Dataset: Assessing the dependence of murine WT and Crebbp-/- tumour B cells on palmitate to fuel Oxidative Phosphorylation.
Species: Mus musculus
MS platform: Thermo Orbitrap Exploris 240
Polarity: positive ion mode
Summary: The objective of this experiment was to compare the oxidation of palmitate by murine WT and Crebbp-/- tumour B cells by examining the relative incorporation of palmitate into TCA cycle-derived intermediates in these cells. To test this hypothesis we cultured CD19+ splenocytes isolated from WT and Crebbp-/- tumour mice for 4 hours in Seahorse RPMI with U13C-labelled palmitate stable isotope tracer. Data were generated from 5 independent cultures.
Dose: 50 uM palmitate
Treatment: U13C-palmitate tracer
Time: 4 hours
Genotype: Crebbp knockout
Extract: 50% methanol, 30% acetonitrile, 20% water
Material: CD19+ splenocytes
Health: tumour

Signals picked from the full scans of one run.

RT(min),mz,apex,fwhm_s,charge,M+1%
0.04,98.071,3.6e5,4,-,-
0.08,194.085,7.6e5,7,-,-
0.13,98.071,3.9e5,7,-,-
0.18,85.076,7.0e5,3,-,-
0.18,103.087,6.2e5,4,-,-
0.18,110.071,7.0e4,6,-,-
0.21,172.072,7.0e4,8,-,-
0.25,95.061,1.1e6,5,-,-
0.27,194.085,8.6e5,10,-,-
0.33,95.061,1.1e6,6,-,-
0.33,147.092,8.6e5,34,-,-
0.43,212.090,2.6e5,24,-,-
0.44,122.097,6.3e5,57,-,-
0.46,194.085,8.8e5,11,-,-
0.47,98.071,8.5e5,3,-,-
0.47,103.087,8.1e5,5,-,-
0.47,124.087,2.5e5,3,-,-
0.47,101.071,1.7e5,7,-,-
0.47,97.076,8.3e4,12,-,-
0.47,140.082,7.4e4,12,-,-
0.47,142.098,5.5e4,8,-,-
0.60,85.076,9.1e5,4,-,-
0.60,103.087,6.9e5,4,-,-
0.60,339.170,1.1e5,18,-,-
0.66,147.092,8.4e5,5,-,-
0.71,85.076,9.8e5,4,-,-
0.71,103.087,6.7e5,4,-,-
0.71,98.071,2.4e5,4,-,-
0.71,101.071,1.4e5,4,-,-
0.76,95.061,1.1e6,6,-,-
0.76,164.143,6.8e5,19,-,-
0.77,147.092,8.7e5,9,-,-
0.80,194.085,9.0e5,24,-,-
0.83,456.156,6.6e4,20,-,-
0.83,340.619,6.0e4,19,-,-
0.85,164.143,6.1e5,6,-,-
0.87,383.160,7.6e4,6,-,-
0.87,551.211,7.5e4,29,2,72
0.95,98.071,4.1e5,4,-,-
0.95,101.071,2.2e5,4,-,-
0.95,124.087,1.2e5,9,-,-
0.95,110.071,9.9e4,7,-,-
0.95,87.055,5.4e4,9,-,-
0.98,182.190,7.0e5,43,1,14
0.99,164.143,6.2e5,13,-,-
1.01,85.076,8.7e5,4,-,-
1.01,103.087,5.5e5,4,-,-
1.12,147.092,9.3e5,43,-,-
1.13,237.196,1.0e5,25,-,-
1.15,771.516,1.1e5,4,-,-
1.16,794.591,4.0e5,3,-,-
1.16,280.121,3.4e5,7,-,-
1.16,92.949,3.0e5,4,-,-
1.16,339.290,2.1e5,6,-,-
1.16,422.185,2.0e5,6,-,-
1.16,380.174,1.8e5,6,-,-
1.16,213.092,1.8e5,7,-,-
1.16,506.206,1.5e5,5,-,-
1.18,792.575,1.1e6,4,1,38
1.18,627.535,1.0e6,6,1,38
1.18,782.614,9.9e5,5,1,28
1.18,577.519,6.7e5,5,1,31
1.18,212.089,3.8e5,6,-,-
1.18,800.674,3.4e5,6,-,-
1.18,828.598,2.7e5,5,-,-
1.18,852.597,2.5e5,6,1,65
1.18,885.550,2.3e5,6,-,-
1.18,798.667,2.3e5,6,-,-
1.18,859.534,2.3e5,4,1,73
1.18,890.575,1.9e5,4,-,-
1.18,862.560,1.9e5,7,-,-
1.18,505.222,1.8e5,5,-,-
1.18,421.200,1.2e5,5,-,-
1.18,212.104,1.2e5,8,-,-
1.18,830.606,1.2e5,4,-,-
1.20,834.529,7.9e5,6,1,49
1.20,887.565,6.1e5,7,1,59
1.20,810.529,5.8e5,8,1,58
1.20,892.614,5.4e5,6,1,34
1.20,84.286,5.0e5,3,-,-
1.20,86.952,4.9e5,3,-,-
1.20,824.566,4.4e5,7,1,45
1.20,212.090,3.7e5,17,-,-
1.20,854.605,3.2e5,5,-,-
1.20,625.519,2.6e5,6,-,-
1.20,93.061,2.0e5,5,-,-
1.20,603.535,1.7e5,5,-,-
1.20,87.616,1.6e5,5,-,-
1.20,90.283,1.2e5,4,-,-
1.21,122.097,7.1e5,33,-,-
1.21,84.621,5.6e5,4,-,-
1.21,786.529,5.5e5,7,1,57
1.21,784.513,5.2e5,8,1,41
1.21,773.533,2.6e5,4,-,-
1.21,599.504,2.4e5,6,-,-
1.21,634.541,2.4e5,6,-,-
1.23,670.468,9.1e5,12,1,47
1.23,760.514,6.0e5,11,1,53
1.23,87.288,5.9e5,5,-,-
1.23,784.606,5.9e5,10,1,67
1.23,880.591,5.1e5,7,1,48
1.23,71.038,2.7e5,8,-,-
1.23,628.552,2.6e5,8,-,-
1.23,83.394,2.1e5,10,-,-
1.23,660.557,2.1e5,6,-,-
1.23,83.281,1.7e5,11,-,-
1.24,70.926,7.4e5,6,-,-
1.24,766.598,7.3e5,14,-,-
1.24,856.586,6.0e5,13,-,-
1.24,351.243,5.1e5,5,3,82
1.24,72.815,4.7e5,6,-,-
1.24,684.204,4.6e5,15,1,47
1.24,83.170,4.6e5,9,-,-
1.24,861.620,4.3e5,11,-,-
1.24,537.166,4.1e5,15,-,-
1.24,770.628,4.0e5,22,-,-
1.24,86.293,3.4e5,4,-,-
1.24,85.395,3.1e5,15,-,-
1.24,538.163,3.0e5,5,-,-
1.24,816.554,2.8e5,16,-,-
1.24,84.947,2.8e5,14,-,-
1.24,734.498,2.6e5,8,-,-
1.24,682.364,2.3e5,6,-,-
1.24,554.176,2.3e5,9,-,-
1.24,263.684,2.0e5,7,-,-
1.24,82.280,1.8e5,8,-,-
1.24,87.838,1.7e5,6,-,-
1.24,83.618,1.7e5,5,-,-
1.24,85.172,1.6e5,7,-,-
1.26,610.185,1.0e6,12,1,47
1.26,781.596,9.7e5,19,-,-
1.26,89.955,8.0e5,5,-,-
1.26,788.523,7.4e5,7,1,34
1.26,859.605,7.3e5,10,-,-
1.26,778.540,6.8e5,13,-,-
1.26,698.499,4.7e5,6,1,50
1.26,772.529,4.4e5,7,-,-
1.26,767.579,4.2e5,18,-,-
1.26,700.573,3.5e5,17,-,-
1.26,769.616,2.6e5,4,-,-
1.26,619.352,2.6e5,6,-,-
1.26,190.147,2.4e5,4,-,-
1.26,213.101,2.2e5,14,-,-
1.26,674.463,1.9e5,6,-,-
1.27,89.619,9.7e5,14,-,-
1.27,743.543,8.8e5,18,-,-
1.27,854.570,7.3e5,11,1,67
1.27,704.559,6.9e5,13,-,-
1.27,862.632,5.9e5,14,1,69
1.27,425.363,5.6e5,16,-,-
1.27,90.178,5.6e5,8,-,-
1.27,89.731,4.5e5,12,-,-
1.27,764.598,4.3e5,16,-,-
1.27,716.559,4.0e5,15,-,-
1.27,526.361,3.7e5,9,-,-
1.27,425.775,3.6e5,10,-,-
1.27,92.510,3.1e5,13,-,-
1.27,538.520,3.0e5,7,-,-
1.27,88.062,2.8e5,14,-,-
1.27,88.066,2.8e5,15,-,-
1.27,371.102,2.7e5,5,-,-
1.27,812.656,2.6e5,12,-,-
1.27,641.346,2.4e5,9,-,-
1.27,86.728,2.4e5,10,-,-
1.27,764.558,2.3e5,9,-,-
1.27,90.291,2.1e5,14,-,-
1.27,91.851,1.9e5,9,-,-
1.27,92.845,1.8e5,5,-,-
1.29,536.166,1.0e6,12,-,-
1.29,860.617,7.7e5,14,-,-
1.29,702.544,6.6e5,18,1,49
1.29,758.525,6.1e5,15,-,-
1.29,816.591,5.5e5,13,1,53
1.29,389.112,3.8e5,5,-,-
1.29,731.578,3.4e5,21,-,-
1.29,89.842,3.3e5,21,-,-
1.29,189.643,3.1e5,12,-,-
1.29,92.734,3.1e5,14,-,-
1.29,662.573,2.9e5,13,-,-
1.29,90.066,2.9e5,16,-,-
1.29,83.403,2.9e5,17,-,-
1.29,623.317,2.9e5,7,-,-
1.29,87.623,2.1e5,15,-,-
1.29,92.621,1.8e5,5,-,-
1.29,85.507,1.6e5,7,-,-
1.30,725.532,9.9e5,17,-,-
1.30,717.526,9.0e5,13,-,-
1.30,779.650,5.2e5,12,-,-
1.30,782.524,4.0e5,10,-,-
1.30,791.579,3.4e5,13,-,-
1.30,700.528,2.7e5,15,-,-
1.30,761.649,2.2e5,16,-,-
1.30,819.573,2.1e5,8,-,-
1.30,190.398,2.0e5,12,-,-
1.32,257.185,9.4e5,11,-,-
1.32,805.558,7.7e5,11,-,-
1.32,88.736,6.8e5,15,-,-
1.32,87.175,5.2e5,15,-,-
1.32,791.690,5.2e5,15,-,-
1.32,190.148,3.9e5,16,-,-
1.32,628.184,3.6e5,13,-,-
1.32,781.578,3.5e5,10,-,-
1.32,809.652,3.2e5,15,-,-
1.32,705.563,3.2e5,16,-,-
1.32,657.342,3.1e5,10,-,-
1.32,90.956,3.0e5,15,-,-
1.32,83.179,3.0e5,13,-,-
1.32,81.618,2.6e5,18,-,-
1.32,714.508,2.5e5,9,-,-
1.32,771.632,2.3e5,11,-,-
1.32,90.290,2.1e5,8,-,-
1.32,196.147,2.1e5,9,-,-
1.33,741.640,1.1e6,20,-,-
1.33,87.288,1.1e6,10,-,-
1.33,87.512,9.3e5,8,-,-
1.33,450.379,9.2e5,15,1,27
1.33,373.295,9.1e5,15,-,-
1.33,823.641,8.9e5,16,-,-
1.33,804.661,8.8e5,18,1,42
1.33,81.507,7.9e5,15,-,-
1.33,618.349,7.0e5,12,-,-
1.33,742.575,7.0e5,14,1,69
1.33,88.290,6.4e5,10,-,-
1.33,86.293,6.1e5,14,-,-
1.33,184.073,6.0e5,15,-,-
1.33,721.558,5.5e5,11,-,-
1.33,692.559,5.3e5,15,-,-
1.33,857.589,4.7e5,12,-,-
1.33,85.399,4.6e5,16,-,-
1.33,690.507,4.5e5,13,1,50
1.33,550.307,4.5e5,12,-,-
1.33,864.647,3.9e5,14,1,56
1.33,856.693,3.9e5,13,-,-
1.33,86.069,3.9e5,12,-,-
1.33,808.640,3.8e5,9,-,-
1.33,84.062,3.4e5,14,-,-
1.33,719.561,3.2e5,19,-,-
1.33,78.504,3.1e5,16,-,-
1.33,88.401,2.9e5,14,-,-
1.33,87.624,2.4e5,17,-,-
1.33,821.589,2.2e5,16,-,-
1.33,352.321,1.9e5,12,-,-
1.33,88.960,1.7e5,7,-,-
1.35,754.540,9.8e5,15,1,54
1.35,81.619,8.1e5,17,-,-
1.35,858.601,7.3e5,13,-,-
1.35,730.574,6.1e5,15,-,-
1.35,728.560,6.1e5,13,1,52
1.35,803.658,6.0e5,13,-,-
1.35,790.576,5.8e5,10,-,-
1.35,783.638,5.8e5,15,-,-
1.35,798.533,5.7e5,14,-,-
1.35,84.733,5.4e5,16,-,-
1.35,735.636,4.9e5,16,-,-
1.35,78.175,4.5e5,5,-,-
1.35,87.399,4.1e5,16,-,-
1.35,461.273,3.7e5,16,-,-
1.35,736.608,3.4e5,12,-,-
1.35,82.732,3.3e5,17,-,-
1.35,779.542,3.2e5,12,-,-
1.35,854.684,3.2e5,15,-,-
1.35,108.060,3.0e5,8,-,-
1.35,149.023,2.9e5,18,-,-
1.35,375.311,2.9e5,13,-,-
1.35,729.591,2.9e5,15,-,-
1.35,415.342,2.5e5,12,-,-
1.35,767.601,2.5e5,10,-,-
1.35,195.644,2.5e5,15,-,-
1.35,92.958,2.2e5,10,-,-
1.35,700.590,2.2e5,13,-,-
1.35,91.627,2.1e5,13,-,-
1.35,738.508,2.0e5,17,-,-
1.35,85.847,2.0e5,6,-,-
1.35,84.963,1.9e5,6,-,-
1.36,774.601,1.1e6,15,1,49
1.36,279.159,8.6e5,15,-,-
1.36,701.560,7.6e5,15,1,50
1.36,83.068,5.0e5,20,-,-
1.36,404.220,4.9e5,12,-,-
1.36,226.993,4.5e5,12,-,-
1.36,782.534,4.4e5,10,-,-
1.36,135.080,4.0e5,11,-,-
1.36,85.187,3.9e5,16,-,-
1.36,76.398,3.9e5,14,-,-
1.36,813.659,3.3e5,16,-,-
1.36,81.731,3.0e5,18,-,-
1.36,119.087,2.9e5,12,-,-
1.36,79.512,2.8e5,16,-,-
1.36,558.281,2.6e5,14,-,-
1.36,103.803,2.5e5,5,-,-
1.36,740.558,2.4e5,10,-,-
1.36,757.580,2.4e5,15,-,-
1.36,402.339,2.4e5,18,-,-
1.36,203.085,2.0e5,5,-,-
1.36,196.651,1.8e5,7,-,-
1.38,770.567,7.8e5,8,1,68
1.38,822.641,7.6e5,13,-,-
1.38,387.193,7.5e5,12,1,37
1.38,387.311,6.5e5,13,-,-
1.38,691.530,5.0e5,15,-,-
1.38,820.585,3.7e5,19,-,-
1.38,680.582,3.6e5,11,-,-
1.38,678.507,3.1e5,15,-,-
1.38,413.307,2.0e5,12,-,-
1.38,398.205,1.8e5,12,-,-
1.39,790.624,7.6e5,19,-,-
1.39,203.081,7.3e5,23,-,-
1.39,760.540,6.9e5,18,-,-
1.39,359.316,5.1e5,22,-,-
1.39,808.644,4.9e5,15,-,-
1.39,679.570,4.1e5,16,-,-
1.39,405.321,3.8e5,17,-,-
1.39,418.244,3.2e5,6,-,-
1.39,731.605,2.8e5,15,-,-
1.39,76.175,2.2e5,12,-,-
1.39,79.842,2.1e5,11,-,-
1.41,295.118,5.7e5,13,-,-
1.41,473.265,3.4e5,12,-,-
1.42,76.286,7.5e5,16,-,-
1.42,79.401,6.9e5,18,-,-
1.42,183.078,5.2e5,6,-,-
1.42,374.307,4.4e5,17,-,-
1.42,209.154,4.4e5,15,-,-
1.42,163.075,3.8e5,9,-,-
1.42,357.300,3.1e5,14,-,-
1.42,799.537,2.9e5,13,-,-
1.42,371.047,2.3e5,7,-,-
1.42,795.703,2.1e5,21,-,-
1.44,331.284,1.0e6,23,-,-
1.44,397.201,7.4e5,15,-,-
1.44,348.311,7.3e5,19,-,-
1.44,458.235,7.3e5,16,-,-
1.44,376.342,5.6e5,21,-,-
1.44,744.643,4.6e5,17,-,-
1.44,608.386,4.0e5,7,-,-
1.44,327.008,3.9e5,8,-,-
1.44,313.274,3.9e5,23,-,-
1.44,769.506,3.0e5,11,-,-
1.44,362.759,2.8e5,14,-,-
1.44,329.005,2.8e5,13,-,-
1.44,341.305,2.4e5,8,-,-
1.44,103.803,2.4e5,6,-,-
1.44,536.212,2.1e5,10,-,-
1.45,207.159,7.1e5,5,-,-
1.45,658.543,6.4e5,12,-,-
1.45,428.374,4.5e5,10,-,-
1.45,564.359,4.0e5,10,-,-
1.45,437.194,3.6e5,14,-,-
1.45,441.208,2.7e5,16,-,-
1.45,706.594,2.4e5,15,-,-
1.45,785.611,2.2e5,11,-,-
1.45,239.128,2.0e5,8,-,-
1.47,520.332,5.5e5,7,-,-
1.47,158.154,4.5e5,12,-,-
1.47,538.387,2.9e5,9,-,-
1.47,226.994,2.7e5,13,-,-
1.47,242.175,2.5e5,10,-,-
1.47,733.592,1.9e5,6,-,-
1.47,742.597,1.8e5,6,-,-
1.48,226.180,8.6e5,7,-,-
1.48,476.307,6.3e5,7,-,-
1.48,454.293,5.0e5,8,-,-
1.48,336.181,2.5e5,14,-,-
1.48,107.070,1.9e5,4,-,-
1.50,244.191,1.0e6,6,-,-
1.50,426.358,7.2e5,11,1,33
1.50,398.327,5.6e5,9,-,-
1.50,249.206,3.1e5,16,-,-
1.50,544.340,3.1e5,8,-,-
1.50,546.354,3.1e5,10,-,-
1.50,438.298,2.9e5,5,-,-
1.50,466.330,2.6e5,12,-,-
1.50,440.314,2.4e5,9,-,-
1.50,748.584,2.2e5,8,-,-
1.50,199.180,2.2e5,14,-,-
1.50,193.134,2.2e5,9,-,-
1.50,737.646,1.4e5,4,-,-
1.51,482.324,1.1e6,9,1,22
1.51,512.394,9.5e5,9,-,-
1.51,480.345,6.0e5,9,-,-
1.51,508.376,5.6e5,9,-,-
1.51,172.133,2.9e5,10,-,-
1.51,415.393,2.7e5,6,-,-
1.51,861.621,2.3e5,7,-,-
1.51,550.387,2.2e5,9,-,-
1.51,199.112,2.2e5,15,-,-
1.53,179.128,9.4e5,6,-,-
1.53,388.254,7.3e5,6,-,-
1.53,432.280,6.6e5,7,-,-
1.53,180.102,2.9e5,12,-,-
1.53,468.309,2.2e5,6,-,-
1.55,193.144,4.4e5,5,-,-
1.55,371.327,3.3e5,5,-,-
1.55,386.358,3.3e5,6,-,-
1.55,146.118,3.0e5,9,-,-
1.55,416.337,2.6e5,6,-,-
1.55,300.290,2.5e5,27,-,-
1.56,300.202,1.1e6,4,-,-
1.56,344.280,3.7e5,5,-,-
1.56,182.139,3.5e5,3,-,-
